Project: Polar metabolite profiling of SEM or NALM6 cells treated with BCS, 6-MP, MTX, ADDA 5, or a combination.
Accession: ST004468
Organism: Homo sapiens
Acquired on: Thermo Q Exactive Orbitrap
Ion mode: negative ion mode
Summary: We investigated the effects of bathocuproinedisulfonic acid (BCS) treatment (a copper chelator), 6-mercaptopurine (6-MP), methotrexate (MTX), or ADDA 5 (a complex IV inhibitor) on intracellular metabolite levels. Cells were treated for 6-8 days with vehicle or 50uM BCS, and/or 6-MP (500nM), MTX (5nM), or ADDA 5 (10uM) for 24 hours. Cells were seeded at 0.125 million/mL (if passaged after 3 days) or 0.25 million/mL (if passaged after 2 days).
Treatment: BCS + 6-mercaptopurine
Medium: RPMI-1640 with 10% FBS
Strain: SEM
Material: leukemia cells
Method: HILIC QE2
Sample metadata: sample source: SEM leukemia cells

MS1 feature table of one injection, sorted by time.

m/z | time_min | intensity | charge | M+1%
341.975 | 10.33 | 3.4e5 | - | -
566.114 | 10.33 | 2.9e5 | - | -
72.017 | 10.33 | 2.4e5 | - | -
280.943 | 10.33 | 1.9e5 | - | -
423.040 | 10.35 | 1.2e6 | - | -
429.059 | 10.35 | 9.2e5 | - | -
183.972 | 10.36 | 1.5e6 | - | -
168.992 | 10.36 | 7.6e5 | - | -
87.006 | 10.36 | 6.7e5 | - | -
84.017 | 10.36 | 4.6e5 | - | -
87.031 | 10.36 | 3.9e5 | - | -
465.089 | 10.36 | 3.5e5 | - | -
131.000 | 10.38 | 2.0e6 | - | -
441.050 | 10.38 | 1.2e6 | 1 | 11
73.029 | 10.38 | 9.5e5 | - | -
86.001 | 10.38 | 5.6e5 | - | -
405.029 | 10.38 | 5.5e5 | - | -
520.991 | 10.38 | 4.8e5 | - | -
89.013 | 10.38 | 4.7e5 | - | -
584.125 | 10.38 | 4.1e5 | 1 | 12
618.035 | 10.38 | 3.7e5 | 1 | 33
382.063 | 10.38 | 3.7e5 | - | -
299.039 | 10.38 | 3.6e5 | - | -
199.171 | 10.38 | 2.5e5 | - | -
253.050 | 10.38 | 2.2e5 | - | -
653.053 | 10.38 | 2.1e5 | - | -
379.050 | 10.38 | 2.0e5 | - | -
583.061 | 10.38 | 1.9e5 | 1 | 16
425.003 | 10.40 | 1.6e6 | 1 | 15
341.073 | 10.40 | 1.4e6 | 1 | 18
443.014 | 10.40 | 1.3e6 | - | -
502.981 | 10.40 | 3.3e5 | - | -
392.036 | 10.41 | 1.7e6 | - | -
131.025 | 10.41 | 1.2e6 | - | -
599.020 | 10.41 | 7.2e5 | 1 | 32
635.043 | 10.41 | 6.9e5 | 1 | 21
86.033 | 10.41 | 6.0e5 | - | -
128.982 | 10.41 | 5.2e5 | - | -
258.062 | 10.41 | 2.0e5 | - | -
301.018 | 10.41 | 2.0e5 | - | -
601.071 | 10.43 | 3.4e5 | - | -
129.025 | 10.43 | 8.5e5 | - | -
208.047 | 10.43 | 6.2e5 | - | -
343.029 | 10.43 | 5.7e5 | - | -
361.039 | 10.43 | 5.5e5 | 1 | 24
129.060 | 10.43 | 5.1e5 | - | -
155.000 | 10.43 | 3.3e5 | - | -
167.046 | 10.43 | 3.0e5 | - | -
461.024 | 10.43 | 2.9e5 | - | -
118.024 | 10.43 | 2.9e5 | - | -
444.017 | 10.43 | 2.9e5 | - | -
173.027 | 10.43 | 2.5e5 | - | -
216.052 | 10.43 | 2.4e5 | - | -
619.083 | 10.43 | 2.3e5 | - | -
129.030 | 10.43 | 2.0e5 | - | -
222.041 | 10.43 | 2.0e5 | - | -
530.100 | 10.43 | 1.9e5 | - | -
281.028 | 10.45 | 6.1e5 | - | -
366.068 | 10.46 | 8.6e5 | 1 | 16
147.025 | 10.46 | 7.8e5 | - | -
152.982 | 10.46 | 4.9e5 | - | -
365.084 | 10.46 | 2.1e5 | - | -
504.009 | 10.48 | 3.9e5 | - | -
129.026 | 10.48 | 8.2e5 | - | -
382.063 | 10.48 | 5.4e5 | - | -
205.000 | 10.48 | 2.7e5 | - | -
147.042 | 10.48 | 2.2e5 | - | -
558.096 | 10.48 | 2.0e5 | - | -
130.016 | 10.48 | 1.9e5 | - | -
129.015 | 10.50 | 5.2e5 | - | -
368.009 | 10.50 | 2.9e5 | - | -
191.033 | 10.50 | 2.3e5 | - | -
439.035 | 10.50 | 2.0e5 | - | -
417.053 | 10.52 | 8.0e5 | - | -
421.024 | 10.52 | 4.4e5 | - | -
424.042 | 10.53 | 2.4e6 | - | -
440.998 | 10.53 | 8.1e5 | - | -
119.000 | 10.53 | 5.1e5 | - | -
422.989 | 10.53 | 3.6e5 | - | -
633.028 | 10.53 | 3.4e5 | 1 | 17
615.017 | 10.53 | 2.9e5 | - | -
163.032 | 10.53 | 2.5e5 | - | -
170.047 | 10.53 | 2.3e5 | - | -
377.013 | 10.53 | 1.9e5 | - | -
399.042 | 10.55 | 1.1e6 | 1 | 19
184.026 | 10.55 | 1.1e6 | - | -
72.993 | 10.55 | 5.5e5 | - | -
166.016 | 10.55 | 5.0e5 | - | -
146.985 | 10.55 | 2.4e5 | - | -
128.982 | 10.55 | 2.0e5 | - | -
338.073 | 10.57 | 4.8e5 | - | -
406.032 | 10.58 | 2.5e6 | - | -
233.012 | 10.58 | 4.1e5 | - | -
189.022 | 10.58 | 3.9e5 | - | -
126.021 | 10.58 | 3.0e5 | - | -
325.078 | 10.58 | 2.7e5 | 1 | 18
520.004 | 10.58 | 2.3e5 | 1 | 28
382.063 | 10.60 | 9.0e5 | - | -
364.052 | 10.60 | 3.1e5 | - | -
363.069 | 10.60 | 2.4e5 | - | -
260.041 | 10.60 | 2.1e5 | - | -
294.083 | 10.60 | 1.1e6 | - | -
201.005 | 10.60 | 9.3e5 | 1 | 9
140.037 | 10.60 | 4.5e5 | - | -
438.983 | 10.62 | 4.5e5 | 1 | 22
228.997 | 10.63 | 1.2e6 | 1 | 6
453.994 | 10.63 | 4.0e5 | - | -
574.091 | 10.63 | 2.9e5 | 1 | 37
163.034 | 10.63 | 2.8e5 | - | -
234.062 | 10.63 | 2.3e5 | - | -
437.019 | 10.65 | 1.6e6 | 1 | 15
154.982 | 10.65 | 3.9e5 | - | -
261.109 | 10.65 | 2.2e5 | - | -
207.026 | 10.65 | 2.1e5 | - | -
459.000 | 10.67 | 3.9e5 | 1 | 19
94.981 | 10.68 | 2.5e6 | - | -
246.975 | 10.68 | 3.8e5 | - | -
232.047 | 10.68 | 2.3e5 | - | -
229.012 | 10.68 | 2.3e5 | - | -
247.967 | 10.68 | 2.3e5 | - | -
155.001 | 10.68 | 2.1e5 | - | -
596.073 | 10.70 | 1.9e5 | - | -
303.055 | 10.70 | 3.8e5 | - | -
190.073 | 10.70 | 2.7e5 | - | -
113.026 | 10.73 | 3.2e5 | - | -
467.045 | 10.73 | 2.0e5 | - | -
323.062 | 10.75 | 8.7e5 | 1 | 13
259.022 | 10.77 | 6.7e5 | 1 | 8
382.063 | 10.78 | 9.6e5 | 1 | 15
333.059 | 10.78 | 8.2e5 | - | -
367.052 | 10.78 | 8.2e5 | 1 | 15
138.987 | 10.78 | 7.2e5 | - | -
260.993 | 10.78 | 5.0e5 | - | -
385.063 | 10.78 | 4.4e5 | - | -
276.987 | 10.78 | 4.4e5 | - | -
364.053 | 10.78 | 4.2e5 | - | -
338.073 | 10.78 | 4.1e5 | - | -
602.987 | 10.78 | 3.9e5 | - | -
375.038 | 10.78 | 3.6e5 | - | -
364.991 | 10.78 | 3.4e5 | 1 | 23
292.067 | 10.78 | 2.6e5 | 1 | 18
393.048 | 10.78 | 2.5e5 | - | -
407.083 | 10.78 | 1.9e5 | - | -
337.042 | 10.78 | 1.9e5 | - | -
335.976 | 10.80 | 3.9e5 | 1 | 16
351.094 | 10.80 | 3.0e5 | - | -
379.966 | 10.80 | 2.9e5 | 1 | 19
578.961 | 10.82 | 1.5e6 | 1 | 27
369.032 | 10.82 | 2.7e5 | - | -
107.025 | 10.82 | 2.1e5 | - | -
394.032 | 10.84 | 9.6e5 | - | -
363.002 | 10.85 | 2.8e6 | 1 | 11
392.016 | 10.85 | 1.4e6 | - | -
376.021 | 10.85 | 8.2e5 | - | -
362.005 | 10.85 | 7.1e5 | - | -
106.024 | 10.85 | 7.1e5 | - | -
365.054 | 10.85 | 3.7e5 | - | -
333.028 | 10.85 | 3.3e5 | - | -
203.001 | 10.85 | 2.3e5 | - | -
177.005 | 10.87 | 2.8e6 | 1 | 6
161.047 | 10.87 | 2.1e6 | 1 | 6
319.012 | 10.87 | 5.9e5 | 1 | 10
125.026 | 10.87 | 3.7e5 | - | -
198.987 | 10.87 | 3.5e5 | - | -
141.021 | 10.87 | 2.9e5 | - | -
348.026 | 10.87 | 2.1e5 | - | -
361.023 | 10.89 | 5.8e5 | - | -
349.022 | 10.90 | 7.8e5 | 1 | 14
453.089 | 10.90 | 3.0e5 | - | -
193.036 | 10.90 | 2.7e5 | - | -
321.027 | 10.90 | 2.0e5 | - | -
445.054 | 10.92 | 7.4e5 | 1 | 10
243.063 | 10.92 | 5.2e5 | - | -
345.058 | 10.92 | 5.1e5 | 1 | 14
359.007 | 10.92 | 2.4e5 | - | -
168.992 | 10.92 | 2.0e5 | - | -
273.073 | 10.94 | 1.0e6 | 1 | 13
236.042 | 10.94 | 2.7e5 | - | -
192.052 | 10.95 | 1.5e6 | 1 | 6
465.089 | 10.95 | 1.1e6 | - | -
350.073 | 10.95 | 3.6e5 | 1 | 13
356.063 | 10.97 | 2.5e5 | - | -
322.078 | 10.97 | 2.3e5 | 1 | 16
219.176 | 10.97 | 2.8e5 | - | -
134.047 | 10.97 | 2.5e5 | - | -
466.092 | 10.99 | 2.0e5 | 1 | 17
170.995 | 11.00 | 7.7e5 | - | -
365.037 | 11.00 | 7.1e5 | - | -
116.984 | 11.00 | 2.0e5 | - | -
382.064 | 11.02 | 2.4e5 | - | -
96.970 | 11.02 | 1.2e6 | - | -
321.047 | 11.02 | 9.1e5 | 1 | 13
88.988 | 11.02 | 4.6e5 | - | -
74.025 | 11.02 | 3.9e5 | - | -
118.016 | 11.02 | 2.8e5 | - | -
78.959 | 11.02 | 2.7e5 | - | -
266.088 | 11.02 | 1.9e5 | - | -
289.033 | 11.04 | 8.1e5 | - | -
100.040 | 11.05 | 6.1e5 | - | -
389.017 | 11.05 | 3.5e5 | 1 | 25
146.011 | 11.05 | 2.1e5 | - | -
149.010 | 11.05 | 1.9e5 | - | -
332.063 | 11.09 | 5.0e5 | - | -
497.055 | 11.10 | 3.0e5 | 1 | 10
306.083 | 11.10 | 2.4e5 | - | -
135.073 | 11.12 | 1.1e6 | - | -
134.989 | 11.12 | 6.6e5 | - | -
135.048 | 11.12 | 2.9e5 | - | -
437.019 | 11.15 | 2.0e6 | - | -
135.023 | 11.15 | 4.3e5 | - | -
78.959 | 11.15 | 3.3e5 | - | -
208.047 | 11.15 | 3.0e5 | - | -
86.025 | 11.15 | 2.9e5 | - | -
456.993 | 11.17 | 2.9e6 | 1 | 14
117.021 | 11.17 | 2.0e6 | - | -
415.037 | 11.17 | 1.9e6 | 1 | 14
351.038 | 11.17 | 1.7e6 | 1 | 12
307.048 | 11.17 | 1.2e6 | - | -
506.992 | 11.17 | 1.2e6 | 1 | 28
279.053 | 11.17 | 1.1e6 | - | -
534.970 | 11.17 | 8.6e5 | 1 | 21
365.084 | 11.17 | 6.7e5 | - | -
72.993 | 11.17 | 6.5e5 | - | -
306.052 | 11.17 | 4.0e5 | - | -
217.036 | 11.17 | 3.8e5 | - | -
273.025 | 11.17 | 2.5e5 | - | -
439.985 | 11.17 | 2.3e5 | - | -
105.758 | 11.17 | 2.2e5 | - | -
264.474 | 11.19 | 3.4e5 | - | -
89.024 | 11.20 | 1.6e6 | - | -
99.009 | 11.20 | 7.9e5 | - | -
157.013 | 11.20 | 6.0e5 | - | -
304.982 | 11.20 | 5.9e5 | 1 | 3
282.020 | 11.20 | 4.2e5 | 2 | 19
115.078 | 11.20 | 2.2e5 | - | -
545.969 | 11.20 | 2.2e5 | - | -
438.983 | 11.21 | 1.5e6 | - | -
647.006 | 11.21 | 9.6e5 | 1 | 36
438.022 | 11.21 | 3.4e5 | - | -
735.982 | 11.22 | 1.8e6 | 1 | 34
426.021 | 11.22 | 1.3e6 | 1 | 14
134.049 | 11.22 | 7.7e5 | - | -
392.904 | 11.22 | 5.7e5 | 1 | 23
307.067 | 11.22 | 2.3e5 | - | -
367.487 | 11.24 | 3.4e5 | 1 | 28
422.795 | 11.24 | 2.2e5 | - | -
135.026 | 11.24 | 2.4e6 | - | -
135.036 | 11.24 | 1.9e6 | - | -
88.988 | 11.24 | 1.7e6 | - | -
379.033 | 11.24 | 1.5e6 | - | -
164.058 | 11.24 | 1.3e6 | - | -
294.083 | 11.24 | 7.3e5 | - | -
391.033 | 11.24 | 5.8e5 | - | -
276.073 | 11.24 | 5.7e5 | - | -
320.063 | 11.24 | 5.5e5 | - | -
363.068 | 11.24 | 5.3e5 | 1 | 12
135.057 | 11.24 | 5.1e5 | - | -
338.073 | 11.24 | 4.8e5 | - | -
135.040 | 11.24 | 4.5e5 | - | -
273.073 | 11.24 | 4.4e5 | - | -
378.037 | 11.24 | 4.3e5 | - | -
409.044 | 11.24 | 4.2e5 | - | -
135.020 | 11.24 | 3.9e5 | - | -
364.053 | 11.24 | 3.7e5 | - | -
258.062 | 11.24 | 3.5e5 | - | -
424.055 | 11.24 | 3.4e5 | - | -
292.068 | 11.24 | 3.2e5 | - | -
278.057 | 11.24 | 3.2e5 | - | -
190.037 | 11.24 | 2.6e5 | - | -
130.016 | 11.24 | 2.4e5 | - | -
536.070 | 11.24 | 2.2e5 | - | -
381.048 | 11.24 | 2.1e5 | - | -
138.039 | 11.24 | 2.0e5 | - | -
274.057 | 11.24 | 1.9e5 | - | -
230.067 | 11.24 | 1.9e5 | - | -
303.036 | 11.27 | 3.4e5 | - | -
437.007 | 11.27 | 2.2e5 | - | -
567.054 | 11.27 | 2.2e5 | - | -
137.035 | 11.29 | 2.8e6 | - | -
402.995 | 11.29 | 8.3e5 | 1 | 16
72.993 | 11.29 | 5.5e5 | - | -
207.026 | 11.29 | 3.3e5 | - | -
458.040 | 11.29 | 3.0e5 | - | -
199.171 | 11.29 | 2.7e5 | - | -
281.051 | 11.29 | 2.2e5 | - | -
96.960 | 11.32 | 5.5e5 | - | -
266.052 | 11.32 | 2.9e5 | - | -
380.036 | 11.32 | 2.3e5 | - | -
135.026 | 11.34 | 1.2e6 | - | -
308.979 | 11.34 | 4.0e5 | 1 | 11
319.044 | 11.34 | 3.8e5 | 1 | 19
104.036 | 11.34 | 2.7e5 | - | -
334.042 | 11.34 | 2.5e5 | - | -
576.031 | 11.37 | 2.2e5 | 1 | 26
135.015 | 11.37 | 2.1e5 | - | -
99.009 | 11.39 | 6.2e5 | - | -
363.038 | 11.39 | 4.3e5 | 1 | 14
309.047 | 11.39 | 3.3e5 | - | -
211.002 | 11.39 | 2.7e5 | - | -
380.064 | 11.39 | 2.6e5 | 1 | 23
368.009 | 11.42 | 1.3e6 | 1 | 20
357.970 | 11.42 | 8.9e5 | 1 | 16
176.040 | 11.42 | 4.4e5 | - | -
158.011 | 11.42 | 4.1e5 | - | -
291.083 | 11.42 | 3.1e5 | 1 | 14
317.015 | 11.42 | 3.0e5 | - | -
117.021 | 11.44 | 8.8e5 | - | -
241.012 | 11.44 | 6.3e5 | 1 | 7
96.960 | 11.44 | 5.8e5 | - | -
88.040 | 11.44 | 3.6e5 | - | -
335.074 | 11.44 | 3.5e5 | - | -
362.085 | 11.44 | 2.8e5 | - | -
391.033 | 11.46 | 2.4e5 | - | -
128.000 | 11.47 | 2.0e6 | - | -
228.997 | 11.47 | 8.0e5 | 1 | 11
350.042 | 11.47 | 4.0e5 | - | -
201.053 | 11.49 | 6.2e5 | - | -
261.949 | 11.49 | 6.1e5 | - | -
114.021 | 11.49 | 2.6e5 | - | -
372.004 | 11.49 | 2.6e5 | - | -
94.981 | 11.54 | 2.7e6 | - | -
341.073 | 11.54 | 9.6e5 | 1 | 13
135.073 | 11.56 | 4.0e5 | - | -
109.042 | 11.56 | 2.5e5 | - | -
362.997 | 11.59 | 2.2e5 | - | -
404.028 | 11.61 | 1.8e6 | 1 | 15
421.043 | 11.61 | 9.7e5 | - | -
96.960 | 11.61 | 7.4e5 | - | -
303.084 | 11.61 | 6.9e5 | 1 | 13
403.032 | 11.61 | 5.0e5 | - | -
285.073 | 11.61 | 4.6e5 | 1 | 18
451.073 | 11.61 | 3.8e5 | 1 | 23
154.976 | 11.61 | 3.1e5 | - | -
94.981 | 11.64 | 2.7e6 | - | -
206.031 | 11.64 | 7.4e5 | - | -
184.987 | 11.64 | 3.2e5 | - | -
144.032 | 11.64 | 2.0e5 | - | -
214.017 | 11.64 | 1.9e5 | - | -
334.010 | 11.66 | 1.2e6 | - | -
87.009 | 11.66 | 1.0e6 | - | -
237.026 | 11.66 | 4.6e5 | - | -
72.993 | 11.66 | 3.9e5 | - | -
246.991 | 11.66 | 2.2e5 | - | -
128.000 | 11.69 | 2.5e6 | - | -
188.021 | 11.69 | 7.8e5 | - | -
99.009 | 11.69 | 6.1e5 | - | -
334.023 | 11.69 | 3.3e5 | 1 | 18
488.051 | 11.69 | 2.7e5 | 1 | 24
365.018 | 11.69 | 2.6e5 | - | -
402.011 | 11.69 | 2.3e5 | - | -
149.010 | 11.71 | 8.1e5 | - | -
263.022 | 11.71 | 5.7e5 | 1 | 11
135.026 | 11.71 | 5.4e5 | - | -
254.980 | 11.71 | 3.1e5 | - | -
277.057 | 11.71 | 2.9e5 | - | -
235.046 | 11.71 | 2.6e5 | - | -
117.021 | 11.74 | 7.1e5 | - | -
134.990 | 11.74 | 2.7e5 | - | -
359.074 | 11.76 | 2.8e5 | 1 | 18
293.050 | 11.76 | 2.6e5 | - | -
517.997 | 11.81 | 3.3e5 | 1 | 32
335.043 | 11.81 | 2.8e5 | - | -
179.021 | 11.81 | 2.2e5 | - | -
265.057 | 11.81 | 2.0e5 | - | -
126.021 | 11.81 | 2.0e5 | - | -
450.089 | 11.81 | 1.9e5 | - | -
440.998 | 11.83 | 3.4e5 | - | -
133.016 | 11.84 | 1.2e6 | - | -
96.960 | 11.84 | 1.2e6 | - | -
100.988 | 11.84 | 1.1e6 | - | -
337.022 | 11.84 | 6.0e5 | - | -
353.054 | 11.84 | 2.7e5 | - | -
343.031 | 11.84 | 2.0e5 | - | -
424.042 | 11.86 | 2.1e6 | - | -
424.055 | 11.86 | 1.4e6 | - | -
578.960 | 11.86 | 8.8e5 | 1 | 23
406.044 | 11.86 | 8.7e5 | 1 | 21
439.035 | 11.86 | 4.2e5 | 1 | 16
365.036 | 11.86 | 4.0e5 | 1 | 17
165.033 | 11.86 | 4.0e5 | - | -
348.058 | 11.86 | 3.6e5 | - | -
367.050 | 11.86 | 3.0e5 | - | -
285.025 | 11.86 | 2.7e5 | 1 | 16
405.048 | 11.86 | 2.7e5 | - | -
381.079 | 11.86 | 2.2e5 | - | -
417.053 | 11.86 | 2.0e5 | - | -
267.036 | 11.88 | 9.9e5 | 1 | 9
94.981 | 11.89 | 2.6e6 | - | -
409.044 | 11.89 | 7.7e5 | 1 | 17
423.058 | 11.89 | 3.3e5 | - | -
168.982 | 11.89 | 3.2e5 | - | -
397.062 | 11.89 | 2.5e5 | - | -
193.036 | 11.89 | 2.1e5 | - | -
442.053 | 11.89 | 2.0e5 | 1 | 33
443.014 | 11.91 | 8.3e5 | - | -
279.036 | 11.91 | 2.7e5 | - | -
408.047 | 11.91 | 2.3e5 | - | -
87.009 | 11.91 | 2.1e6 | 1 | 3
362.085 | 11.91 | 1.2e6 | 1 | 15
313.004 | 11.91 | 7.9e5 | - | -
